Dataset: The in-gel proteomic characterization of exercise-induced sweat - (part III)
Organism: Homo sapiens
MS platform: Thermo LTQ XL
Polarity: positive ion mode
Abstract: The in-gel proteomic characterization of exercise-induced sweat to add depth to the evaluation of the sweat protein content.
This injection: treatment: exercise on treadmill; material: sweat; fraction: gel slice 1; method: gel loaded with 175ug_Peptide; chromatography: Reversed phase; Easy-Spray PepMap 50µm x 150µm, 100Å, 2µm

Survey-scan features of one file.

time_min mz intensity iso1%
44.19 785.399 3.5e4 -
44.19 1210.635 3.1e4 -
44.19 1352.739 3.0e4 -
44.19 1141.589 2.6e4 -
44.35 1099.524 5.4e4 56
44.35 812.338 4.9e4 -
44.50 1126.831 2.6e4 -
44.66 987.933 4.2e4 103
44.81 871.433 1.2e5 55
44.81 383.266 8.6e4 -
44.81 1159.523 5.8e4 -
44.81 1031.464 5.5e4 -
44.81 1287.581 4.6e4 76
44.81 627.311 3.0e4 -
44.81 489.199 2.5e4 -
44.81 496.350 2.4e4 -
44.81 434.204 2.3e4 -
44.81 397.282 2.2e4 -
44.81 379.162 2.0e4 -
44.96 1115.984 3.3e5 -
44.96 1116.184 3.2e5 -
44.96 1116.585 2.0e5 -
44.96 1115.783 1.8e5 -
44.96 1016.543 5.3e4 124
44.96 787.952 5.3e4 35
44.96 1394.729 4.6e4 -
44.96 1147.348 3.6e4 -
44.96 1115.087 3.0e4 187
44.96 844.494 2.4e4 -
44.96 1147.599 2.4e4 82
44.96 1175.370 2.1e4 -
45.27 1291.636 9.5e4 130
45.27 960.565 5.9e4 44
45.27 1437.788 4.3e4 90
45.27 515.156 3.7e4 -
45.27 904.491 3.4e4 -
45.27 978.528 3.3e4 -
45.27 813.496 3.2e4 -
45.58 1112.985 3.2e6 6
45.58 1112.785 3.0e6 20
45.58 1113.185 2.5e6 3
45.58 878.438 2.0e6 40
45.58 1112.584 1.9e6 54
45.58 779.370 1.7e6 35
45.58 1113.386 1.6e6 -
45.58 991.523 6.6e5 40
45.58 551.258 5.9e5 23
45.58 1045.566 5.3e5 51
45.58 1112.384 5.2e5 -
45.58 1201.693 5.1e5 60
45.58 779.954 4.9e5 75
45.58 1008.546 4.4e5 118
45.58 1390.728 4.3e5 -
45.58 932.482 4.3e5 32
45.58 664.342 4.2e5 24
45.58 1110.840 3.9e5 -
45.58 1143.100 3.7e5 11
45.58 758.417 3.1e5 34
45.58 1110.588 2.9e5 120
45.58 1120.566 2.8e5 48
45.58 1116.384 2.7e5 18
45.58 1142.850 2.7e5 99
45.58 836.497 2.6e5 70
45.58 1314.777 2.3e5 68
45.58 1109.982 2.2e5 -
45.58 850.443 2.1e5 31
45.58 1111.341 2.0e5 -
45.58 1143.599 2.0e5 -
45.58 1177.588 1.8e5 75
45.58 845.449 1.7e5 38
45.58 1109.380 1.6e5 68
45.58 1109.781 1.5e5 19
45.58 1558.902 1.5e5 73
45.58 714.434 1.5e5 79
45.58 951.032 1.4e5 131
45.58 1110.182 1.4e5 -
45.58 1065.590 1.4e5 -
45.58 1138.596 1.4e5 -
45.58 590.326 1.3e5 25
45.58 1106.584 1.3e5 56
45.58 1110.338 1.3e5 -
45.58 526.335 1.3e5 -
45.58 1035.562 1.2e5 -
45.58 1096.585 1.2e5 -
45.58 636.347 1.2e5 32
45.58 523.263 1.1e5 22
45.58 661.364 1.1e5 -
45.58 458.189 1.1e5 -
45.58 894.011 1.0e5 119
45.58 1420.674 9.9e4 41
45.58 1116.113 9.8e4 -
45.58 1116.784 9.8e4 -
45.58 480.221 9.6e4 -
45.58 1106.834 9.4e4 -
45.58 1142.598 9.2e4 -
45.58 390.189 8.8e4 30
45.58 1117.183 8.7e4 -
45.58 1106.979 8.7e4 25
45.58 1066.091 8.5e4 -
45.58 430.158 8.4e4 -
45.58 1251.343 8.1e4 -
45.58 413.251 8.1e4 -
45.58 1138.343 8.0e4 133
45.58 1107.380 7.9e4 -
45.58 438.174 7.9e4 -
45.58 1124.590 7.8e4 -
45.58 506.236 7.8e4 -
45.58 657.892 7.7e4 71
45.58 639.420 7.7e4 -
45.58 1124.390 7.5e4 -
45.58 1067.822 7.4e4 -
45.58 762.343 7.3e4 -
45.58 359.172 7.3e4 -
45.58 1116.985 7.2e4 -
45.58 1109.180 7.1e4 -
45.58 1110.232 6.8e4 77
45.58 1003.798 6.7e4 -
45.58 765.354 6.6e4 31
45.58 376.195 6.5e4 -
45.58 412.147 6.5e4 -
45.58 1138.244 6.0e4 -
45.58 1394.978 5.7e4 -
45.58 1106.779 5.6e4 73
45.58 1139.845 5.6e4 -
45.58 740.468 5.5e4 -
45.58 1107.178 5.1e4 -
45.58 1392.231 5.0e4 -
45.58 1000.622 5.0e4 -
45.58 673.404 4.9e4 -
45.58 1171.119 4.9e4 -
45.58 963.529 4.7e4 -
45.58 1124.189 4.7e4 -
45.58 877.528 4.6e4 -
45.58 1068.074 4.5e4 -
45.58 473.215 4.4e4 -
45.58 853.553 4.4e4 -
45.58 786.489 4.2e4 -
45.58 534.231 4.1e4 -
45.58 752.504 4.0e4 -
45.58 439.723 4.0e4 45
45.58 861.413 3.8e4 -
45.58 375.204 3.8e4 -
45.58 1220.285 3.8e4 132
45.58 860.341 3.8e4 -
45.58 609.264 3.7e4 -
45.58 1565.847 3.6e4 88
45.58 372.152 3.5e4 -
45.58 1265.739 3.4e4 -
45.58 899.574 3.4e4 -
45.58 1127.583 3.4e4 -
45.58 1395.476 3.4e4 105
45.58 1259.671 3.3e4 -
45.58 1549.737 3.3e4 -
45.58 1138.909 3.2e4 -
45.58 543.242 3.1e4 -
45.58 1000.032 3.0e4 -
45.58 405.178 3.0e4 -
45.58 1124.789 2.9e4 -
45.58 707.385 2.6e4 -
45.58 1147.100 2.5e4 -
45.58 788.454 2.5e4 -
45.58 1128.680 2.4e4 -
45.58 1695.892 2.4e4 -
45.58 860.428 2.3e4 -
45.58 1114.336 2.3e4 -
45.58 365.194 2.3e4 -
45.58 1121.782 2.3e4 -
45.58 414.199 2.1e4 -
45.74 1165.537 1.0e6 56
45.74 1101.540 6.4e5 -
45.74 961.480 4.1e5 51
45.74 437.215 3.5e5 16
45.74 701.327 3.3e5 28
45.74 814.411 3.1e5 -
45.74 409.220 3.0e5 19
45.74 666.285 1.7e5 27
45.74 538.263 1.4e5 -
45.74 1427.862 1.4e5 79
45.74 1361.692 1.2e5 -
45.74 1280.627 1.0e5 -
45.74 1109.581 7.7e4 -
45.74 489.279 7.3e4 -
45.74 475.256 6.5e4 -
45.74 429.174 5.7e4 -
45.74 831.388 5.7e4 -
45.74 1137.680 5.6e4 85
45.74 1110.899 5.5e4 -
45.74 601.349 5.3e4 84
45.74 1427.695 4.9e4 -
45.74 496.265 4.6e4 -
45.74 1143.913 4.5e4 303
45.74 560.786 4.2e4 -
45.74 710.841 4.1e4 59
45.74 990.612 3.8e4 -
45.74 1296.642 3.7e4 108
45.74 679.313 3.7e4 -
45.74 498.341 3.6e4 -
45.74 1297.311 3.5e4 -
45.74 1134.588 3.3e4 99
45.74 579.289 3.2e4 -
